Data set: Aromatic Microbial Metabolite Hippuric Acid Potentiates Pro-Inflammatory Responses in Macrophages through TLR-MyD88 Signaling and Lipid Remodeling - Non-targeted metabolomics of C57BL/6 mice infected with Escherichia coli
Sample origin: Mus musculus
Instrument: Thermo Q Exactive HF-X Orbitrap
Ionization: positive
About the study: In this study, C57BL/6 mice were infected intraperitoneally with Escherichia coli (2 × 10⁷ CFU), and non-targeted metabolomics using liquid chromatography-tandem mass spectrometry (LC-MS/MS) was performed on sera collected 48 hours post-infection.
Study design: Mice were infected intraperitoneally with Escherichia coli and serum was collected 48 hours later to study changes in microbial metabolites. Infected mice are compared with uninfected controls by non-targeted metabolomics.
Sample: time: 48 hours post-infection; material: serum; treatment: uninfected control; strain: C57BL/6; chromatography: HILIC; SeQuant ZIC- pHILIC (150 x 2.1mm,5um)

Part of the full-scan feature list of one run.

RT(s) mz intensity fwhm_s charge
573 205.0823 3.9e6 5 -
573 139.0556 2.1e6 11 -
573 231.0980 6.8e5 11 -
573 106.0865 6.4e5 16 -
573 159.0719 6.4e5 8 -
573 164.0921 6.2e5 8 -
573 333.1409 5.7e5 8 -
573 256.1759 3.3e5 81 -
573 226.0384 3.1e5 8 -
573 115.0757 2.7e5 32 -
574 176.0985 2.7e6 6 -
574 176.0977 9.6e5 8 -
574 195.0034 7.7e5 10 -
574 176.0833 6.8e5 6 -
574 176.1120 5.4e5 11 -
574 140.0111 5.0e5 11 -
574 176.0934 5.0e5 14 -
574 108.0447 4.2e5 27 -
574 250.9987 4.0e5 7 -
574 159.0601 2.8e5 6 -
575 173.0215 5.2e6 9 1
575 98.9844 3.0e6 9 -
575 176.1067 2.9e6 12 -
575 176.0956 9.2e5 11 -
575 387.1913 8.1e5 11 -
575 314.1473 6.1e5 55 -
575 176.0891 5.7e5 6 -
575 230.9915 5.2e5 12 -
575 190.0480 5.0e5 9 -
575 159.0923 4.2e5 7 -
575 642.3261 3.9e5 9 -
575 176.7848 3.6e5 8 -
575 159.0700 3.5e5 3 -
575 536.1664 3.3e5 49 -
575 228.0282 2.6e5 7 -
575 214.1023 2.5e5 30 -
577 114.0553 3.2e6 12 -
577 70.0654 2.2e6 10 -
577 115.0869 2.1e6 12 -
577 141.0662 8.0e5 12 -
